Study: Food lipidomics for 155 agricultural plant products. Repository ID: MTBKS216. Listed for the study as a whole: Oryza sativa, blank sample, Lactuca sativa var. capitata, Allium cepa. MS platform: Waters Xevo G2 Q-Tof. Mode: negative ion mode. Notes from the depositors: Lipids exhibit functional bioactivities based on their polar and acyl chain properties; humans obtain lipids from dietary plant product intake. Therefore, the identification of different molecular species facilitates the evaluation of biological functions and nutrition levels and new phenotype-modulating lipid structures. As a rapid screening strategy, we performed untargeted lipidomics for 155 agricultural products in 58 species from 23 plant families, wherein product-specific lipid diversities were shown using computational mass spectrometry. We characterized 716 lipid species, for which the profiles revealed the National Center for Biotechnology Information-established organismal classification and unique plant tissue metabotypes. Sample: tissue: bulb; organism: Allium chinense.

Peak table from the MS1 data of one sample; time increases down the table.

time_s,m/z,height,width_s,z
99,191.019,3.9e2,3,-
99,111.006,2.1e2,2,-
99,255.824,4.8e2,3,-
100,667.068,2.5e2,2,-
100,225.802,1.8e2,3,-
100,261.891,5.1e2,8,-
100,223.843,4.0e2,3,-
100,143.867,2.2e2,2,-
100,199.808,5.9e2,5,-
100,162.837,5.8e2,3,-
100,111.011,4.7e2,2,-
101,191.015,2.9e2,1,-
101,137.008,2.6e2,1,-
101,257.823,5.3e2,5,-
101,160.840,4.2e2,2,-
101,339.913,2.5e2,3,-
101,160.843,4.1e2,3,-
101,130.041,2.1e2,1,-
102,322.716,5.7e2,3,-
102,134.892,2.6e2,4,-
102,187.862,2.0e2,2,-
102,133.018,4.9e2,1,-
102,189.861,3.0e2,2,-
102,225.794,2.6e2,2,-
102,223.831,2.5e2,2,-
102,191.022,2.0e2,2,-
102,107.024,2.1e2,6,-
103,263.891,3.4e2,4,-
103,286.754,2.5e2,2,-
103,121.041,4.0e2,2,-
104,463.945,4.2e2,2,-
104,146.934,3.6e2,2,-
104,324.710,3.8e2,1,-
104,297.874,2.9e2,3,-
104,123.056,2.6e2,3,-
104,102.946,2.1e2,1,-
104,305.937,2.2e2,3,-
104,142.884,1.8e2,2,-
105,255.826,5.5e2,1,-
105,463.965,2.4e2,2,-
105,143.864,2.0e2,5,-
105,222.839,1.9e2,3,-
106,158.977,3.8e2,4,-
106,121.042,3.2e2,3,-
106,303.944,3.5e2,2,-
106,397.979,2.9e2,2,-
106,144.883,4.6e2,2,-
106,220.845,1.8e2,2,-
106,119.022,1.8e2,2,-
106,106.038,2.0e2,3,-
107,134.893,2.9e2,4,-
108,261.891,6.4e2,5,-
108,144.922,3.6e2,9,-
108,257.820,6.4e2,8,-
109,261.897,4.8e2,5,-
109,191.021,3.8e2,3,-
109,162.839,3.0e2,4,-
109,297.864,2.7e2,7,-
110,158.974,4.9e2,11,-
110,263.895,4.2e2,3,-
111,199.801,3.4e2,3,-
111,142.884,2.8e2,5,-
111,107.024,2.2e2,3,-
111,160.843,4.4e2,2,-
111,125.875,2.7e2,1,-
111,206.971,1.9e2,3,-
112,144.883,3.5e2,3,-
112,162.837,3.0e2,3,-
112,137.009,3.0e2,2,-
113,324.715,3.5e2,2,-
113,299.871,3.1e2,5,-
113,255.822,6.8e2,6,-
113,142.879,2.8e2,1,-
114,485.285,2.3e2,2,-
114,199.805,4.0e2,2,-
114,263.887,2.6e2,2,-
114,121.042,1.9e2,4,-
115,191.026,3.0e2,3,-
115,305.934,2.6e2,3,-
115,134.896,3.4e2,1,-
115,137.007,3.1e2,3,-
115,141.865,2.1e2,3,-
115,134.036,2.7e2,1,-
115,341.907,2.6e2,2,-
116,160.842,4.1e2,3,-
116,162.840,3.6e2,2,-
117,299.200,2.2e2,4,-
117,136.055,2.7e2,1,-
117,324.710,2.8e2,3,-
117,158.975,6.5e2,3,-
117,142.884,3.4e2,2,-
118,101.932,4.4e2,2,-
118,320.721,4.3e2,2,-
118,255.826,4.5e2,2,-
118,162.839,3.9e2,2,-
118,199.806,5.7e2,6,-
118,107.029,2.4e2,4,-
119,257.821,6.7e2,8,-
119,322.717,6.7e2,5,-
119,320.717,3.8e2,2,-
